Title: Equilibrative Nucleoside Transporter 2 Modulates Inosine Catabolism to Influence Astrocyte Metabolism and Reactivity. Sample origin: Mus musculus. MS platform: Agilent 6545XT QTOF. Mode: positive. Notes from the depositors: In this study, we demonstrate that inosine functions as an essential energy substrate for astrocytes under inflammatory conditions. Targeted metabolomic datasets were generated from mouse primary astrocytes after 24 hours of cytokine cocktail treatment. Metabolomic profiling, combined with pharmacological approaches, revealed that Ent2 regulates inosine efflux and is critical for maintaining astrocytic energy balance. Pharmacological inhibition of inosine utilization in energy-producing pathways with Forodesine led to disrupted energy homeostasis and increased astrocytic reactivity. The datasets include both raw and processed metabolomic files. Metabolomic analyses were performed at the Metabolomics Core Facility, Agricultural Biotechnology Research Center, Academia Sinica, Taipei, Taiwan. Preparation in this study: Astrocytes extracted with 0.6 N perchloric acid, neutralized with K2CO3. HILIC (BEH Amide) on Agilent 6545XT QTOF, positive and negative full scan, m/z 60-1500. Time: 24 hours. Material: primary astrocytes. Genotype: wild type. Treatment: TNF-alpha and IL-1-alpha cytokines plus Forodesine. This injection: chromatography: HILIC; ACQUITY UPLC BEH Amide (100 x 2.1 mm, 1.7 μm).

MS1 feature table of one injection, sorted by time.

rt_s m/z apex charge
371 308.090 4.3e2 -
371 258.110 1.0e3 -
371 130.050 8.1e2 -
371 434.214 4.3e2 -
371 408.179 2.7e2 -
372 84.045 9.2e2 -
372 935.970 4.9e2 2
372 101.060 3.9e2 -
372 191.140 3.2e2 -
372 744.080 1.4e3 -
372 337.141 3.4e2 -
372 810.135 3.4e2 -
373 671.073 3.5e2 -
373 689.068 2.9e2 -
373 669.077 7.2e2 -
373 115.076 4.4e2 -
374 673.095 1.0e3 -
374 484.115 7.2e2 -
374 695.076 3.2e2 -
374 307.083 8.9e2 -
374 657.121 8.2e2 -
375 375.098 7.3e2 -
375 359.123 4.5e2 -
375 123.055 4.5e2 -
375 180.998 4.4e2 -
375 711.051 3.6e2 -
375 127.075 4.4e2 -
375 446.134 3.6e2 -
375 95.060 2.8e2 -
376 205.035 4.0e2 -
376 165.054 4.1e2 -
377 429.240 3.7e2 -
377 108.080 2.9e2 -
378 105.954 6.3e2 -
378 629.242 4.5e2 -
378 137.097 3.6e2 -
378 62.929 3.4e2 -
379 90.935 5.4e2 -
379 124.076 3.6e2 -
379 463.316 3.4e2 -
379 212.094 2.9e2 -
379 521.946 7.3e2 -
379 637.310 4.6e2 -
379 527.954 4.0e2 -
379 124.086 3.2e2 -
380 505.972 1.0e3 -
380 543.928 5.3e2 -
380 706.341 4.7e2 -
380 941.452 7.1e2 3
380 706.593 5.5e2 -
380 581.185 5.2e2 -
380 121.040 3.1e2 -
381 95.024 5.4e2 -
381 196.877 3.7e2 -
382 147.113 1.3e3 -
382 413.212 1.2e3 -
382 113.060 5.4e2 -
383 153.138 3.1e2 -
383 122.096 4.4e2 -
383 55.054 4.3e2 -
383 123.117 3.5e2 -
383 218.859 3.0e2 -
383 108.044 2.3e2 -
384 203.223 6.0e2 -
384 320.217 4.5e2 -
384 102.091 3.9e2 -
384 73.085 2.6e2 -
384 85.065 3.6e2 -
384 164.929 3.4e2 -
385 183.148 4.3e2 -
385 188.116 4.0e2 -
385 205.035 3.1e2 -
385 95.060 2.9e2 -
385 246.156 1.0e3 -
385 165.054 3.2e2 -
386 195.123 3.1e2 -
386 337.141 2.4e2 -
386 131.089 4.2e2 -
387 561.952 1.0e3 -
387 111.080 5.6e2 -
387 144.139 4.9e2 -
387 180.998 2.6e2 -
387 545.978 1.4e3 -
387 107.086 4.7e2 -
387 125.000 2.9e2 -
388 583.933 6.5e2 -
388 567.960 4.6e2 -
388 251.982 3.4e2 -
388 195.138 3.0e2 -
389 85.910 1.1e3 -
389 79.054 4.3e2 -
390 113.046 5.7e2 -
390 124.076 4.1e2 -
390 123.055 3.7e2 -
391 111.044 2.8e2 -
392 140.056 5.3e2 -
392 100.076 1.0e3 -
392 85.065 3.4e2 -
392 425.362 3.4e2 -
393 171.149 1.4e3 -
394 182.080 6.0e2 -
394 153.138 3.7e2 -
394 250.987 3.0e2 -
394 240.170 5.5e2 -
394 109.064 4.5e2 -
395 124.076 3.4e2 -
395 421.328 3.1e2 -
395 165.054 2.6e2 -
396 176.123 3.6e2 -
397 243.143 1.1e3 -
397 152.070 4.5e2 -
397 196.877 3.7e2 -
397 143.154 3.4e2 -
398 181.123 2.3e2 -
399 129.102 7.4e2 -
399 124.086 2.6e2 -
400 111.044 3.4e2 -
400 434.261 1.0e3 2
401 79.054 5.0e2 -
401 251.982 3.8e2 -
401 58.065 1.0e3 -
402 85.065 3.0e2 -
402 198.196 5.9e2 -
402 153.138 3.5e2 -
403 98.975 5.5e2 -
403 180.904 4.9e2 -
403 139.094 2.8e2 -
403 160.901 1.1e3 -
404 130.142 5.0e2 -
404 183.108 2.5e2 -
405 425.361 3.3e2 -
405 436.090 2.7e2 -
405 205.119 3.0e2 -
406 157.169 3.1e2 -
406 195.138 2.9e2 -
407 55.054 6.5e2 -
407 101.060 4.5e2 -
407 112.077 3.9e2 -
407 176.875 3.9e2 -
407 108.080 2.9e2 -
408 164.929 4.6e2 -
408 196.877 3.3e2 -
409 147.169 3.6e2 -
409 153.138 3.8e2 -
409 119.088 3.6e2 -
410 117.102 1.2e3 -
410 244.147 6.7e2 -
410 263.171 6.4e2 -
410 174.077 3.4e2 -
410 137.097 3.3e2 -
411 100.075 1.3e3 -
411 138.066 6.4e2 -
411 143.154 3.3e2 -
411 230.132 4.8e2 -
411 143.117 3.6e2 -
411 115.076 3.3e2 -
411 124.086 2.9e2 -
412 186.122 3.2e2 -
412 375.098 2.8e2 -
412 310.186 3.5e2 -
413 96.080 6.2e2 -
413 109.065 5.2e2 -
413 128.070 4.5e2 -
413 227.186 4.2e2 -
413 205.035 2.5e2 -
413 325.160 5.2e2 -
413 107.086 3.3e2 -
413 195.122 3.1e2 -
414 142.032 7.4e2 -
414 152.070 4.8e2 -
415 199.132 3.7e2 -
415 112.076 3.4e2 -
415 183.102 2.7e2 -
415 124.076 5.1e2 -
415 111.080 5.1e2 -
415 157.169 2.9e2 -
415 262.129 2.8e2 -
416 82.065 7.6e2 -
417 216.226 9.7e2 -
417 119.087 3.4e2 -
417 176.875 2.8e2 -
417 196.877 2.8e2 -
417 291.184 5.5e2 -
417 124.085 3.0e2 -
418 187.144 7.0e2 -
418 125.071 4.4e2 -
418 127.075 3.6e2 -
418 121.040 2.8e2 -
418 203.223 8.6e2 -
419 164.929 3.2e2 -
419 90.935 2.6e2 -
420 179.128 3.5e2 -
420 110.096 7.3e2 -
420 425.362 3.4e2 -
421 137.097 2.8e2 -
423 115.123 1.4e3 -
423 725.004 4.0e2 3
423 143.154 3.8e2 -
423 142.142 3.4e2 -
424 176.147 3.4e2 -
425 159.168 7.7e2 -
425 251.982 3.4e2 -
425 130.122 3.1e2 -
425 391.284 3.0e2 -
425 124.086 2.6e2 -
426 158.118 4.5e2 -
426 147.169 3.8e2 -
426 212.094 3.6e2 -
426 115.076 3.1e2 -
426 123.117 2.8e2 -
426 111.044 2.8e2 -
427 427.377 3.3e2 -
427 112.076 3.5e2 -
427 108.080 3.0e2 -
428 121.064 5.0e2 -
428 108.044 2.9e2 -
429 239.114 5.7e2 -
429 299.190 4.5e2 -
430 125.096 3.6e2 -
430 157.169 3.0e2 -
430 83.050 2.3e2 -
431 370.252 7.2e2 -
431 137.096 3.2e2 -
432 156.139 3.5e2 -
432 726.651 5.7e2 -
432 205.035 4.0e2 -
432 726.795 3.9e2 -
433 726.221 7.4e2 -
433 101.060 4.0e2 -
433 847.088 3.5e2 3
433 726.508 9.4e2 -
433 726.364 9.3e2 -
433 635.688 6.0e2 -
433 847.256 4.4e2 3
433 1016.505 4.0e2 -
433 121.040 3.7e2 -
434 132.076 4.7e2 -
434 125.071 3.8e2 -
435 182.081 2.9e2 -
436 99.099 3.0e2 -
436 135.080 3.0e2 -
437 232.165 4.1e2 -
437 123.055 2.6e2 -
437 85.066 3.1e2 -
437 281.048 3.0e2 -
438 109.064 3.8e2 -
438 156.139 3.9e2 -
438 195.138 3.4e2 -
440 139.095 4.5e2 -
441 299.207 5.4e2 -
441 124.086 2.9e2 -
441 111.080 5.5e2 -
442 55.054 4.2e2 -
442 137.097 4.0e2 -
443 250.987 3.8e2 -
443 108.080 3.2e2 -
444 130.086 3.3e2 -
445 121.040 2.7e2 -
445 99.099 2.8e2 -
446 195.122 3.9e2 -
446 337.141 2.9e2 -
446 705.939 1.1e3 -
446 706.369 1.0e3 -
446 212.094 4.8e2 -
447 706.083 1.2e3 -
447 618.074 1.1e3 -
447 617.824 9.3e2 2
447 988.312 8.3e2 -
447 823.428 7.7e2 3
447 988.511 7.1e2 -
447 706.513 5.9e2 -
447 109.064 4.2e2 -
447 988.711 4.1e2 -
447 823.260 3.9e2 -
447 706.657 2.9e2 -
447 124.086 2.9e2 -
447 617.948 1.4e3 -
447 228.226 1.3e3 -
447 823.594 1.1e3 3
447 618.200 9.8e2 -
447 988.111 9.2e2 -
447 987.910 6.0e2 -
447 705.797 4.7e2 -
447 112.076 3.6e2 -
447 202.106 2.5e2 -
448 183.102 3.7e2 -
448 304.898 3.5e2 -
448 427.376 3.2e2 -
448 142.122 2.9e2 -
448 413.264 2.8e2 -
449 124.076 3.4e2 -
449 251.981 2.9e2 -
450 200.094 1.2e3 -
450 104.071 1.1e3 -
450 73.085 4.4e2 -
450 128.070 3.6e2 -
450 55.054 3.5e2 -
450 123.055 3.1e2 -
450 437.097 5.6e2 -
450 119.087 3.4e2 -
450 436.090 2.8e2 -
452 84.045 4.3e2 -
452 153.138 3.5e2 -
452 107.086 3.2e2 -
453 155.070 3.9e2 -
453 122.096 3.3e2 -
454 201.102 1.2e3 -
454 109.076 5.9e2 -
454 483.273 3.3e2 -
454 91.054 5.6e2 -
454 115.076 3.6e2 -
455 375.098 3.5e2 -
455 427.376 3.2e2 -
456 137.097 3.1e2 -
456 720.932 1.2e3 -
456 730.795 6.3e2 -
456 779.518 3.8e2 -
456 844.580 3.3e2 -
456 715.071 3.3e2 -
457 1001.094 1.4e3 1
457 858.247 1.4e3 3
457 624.318 1.3e3 -
457 713.505 1.2e3 -
457 1029.893 1.2e3 -
457 1030.093 1.1e3 -
457 736.071 1.0e3 -
457 712.789 1.0e3 1
457 736.214 9.7e2 -
457 834.414 9.6e2 2
457 1030.294 9.4e2 -
457 724.932 8.7e2 -
457 1005.694 8.2e2 -
457 1005.893 7.7e2 -
457 716.073 7.4e2 -
457 715.214 7.2e2 -
457 1247.119 7.2e2 -
457 1006.095 7.1e2 -
457 834.749 7.0e2 2
457 1009.299 7.0e2 -
457 838.081 6.9e2 -
457 844.750 6.8e2 3
457 716.217 6.7e2 -
457 715.644 6.6e2 -
457 1014.097 6.5e2 -
457 841.753 6.4e2 -
457 1013.295 6.3e2 -
457 747.067 6.2e2 -
457 715.788 6.1e2 -
457 624.566 6.0e2 -
457 1008.896 5.6e2 -
457 1009.697 5.4e2 -
457 747.209 5.3e2 -
457 715.932 5.1e2 -
457 1035.294 4.9e2 -
457 1009.096 4.9e2 -
457 724.216 4.6e2 -
457 838.415 4.5e2 -
457 1035.092 4.4e2 -
457 837.912 4.3e2 3
457 1029.493 4.2e2 -
457 869.752 4.2e2 -
457 1013.096 4.2e2 -
457 875.908 4.0e2 -
457 952.407 3.6e2 -
457 888.740 3.4e2 -
457 745.647 3.0e2 -
457 721.361 1.4e3 -
457 623.942 1.4e3 2
457 1000.895 1.3e3 1
457 841.084 1.3e3 -
457 621.946 1.2e3 -
457 735.928 1.0e3 -
457 840.917 1.0e3 3
457 841.418 9.9e2 -
457 1001.697 9.9e2 1
457 715.357 9.5e2 1
457 721.504 9.4e2 -
457 715.499 8.9e2 1
457 1029.694 8.3e2 -
457 1014.299 8.2e2 -
457 834.247 8.1e2 3
457 831.417 8.0e2 -
457 735.785 8.0e2 -
457 724.790 7.9e2 -
457 1005.493 7.7e2 -
457 858.082 7.2e2 3
457 1030.492 6.7e2 -
457 1005.292 6.1e2 -
457 1013.898 5.9e2 -
457 735.640 5.9e2 -
457 1013.497 5.8e2 -
457 626.938 5.8e2 -
457 718.643 5.7e2 -
457 1013.697 5.7e2 -
457 862.416 5.7e2 3
457 720.789 5.6e2 1
457 725.075 5.5e2 -
457 1241.125 5.3e2 -
457 862.582 5.3e2 3
457 835.416 5.3e2 -
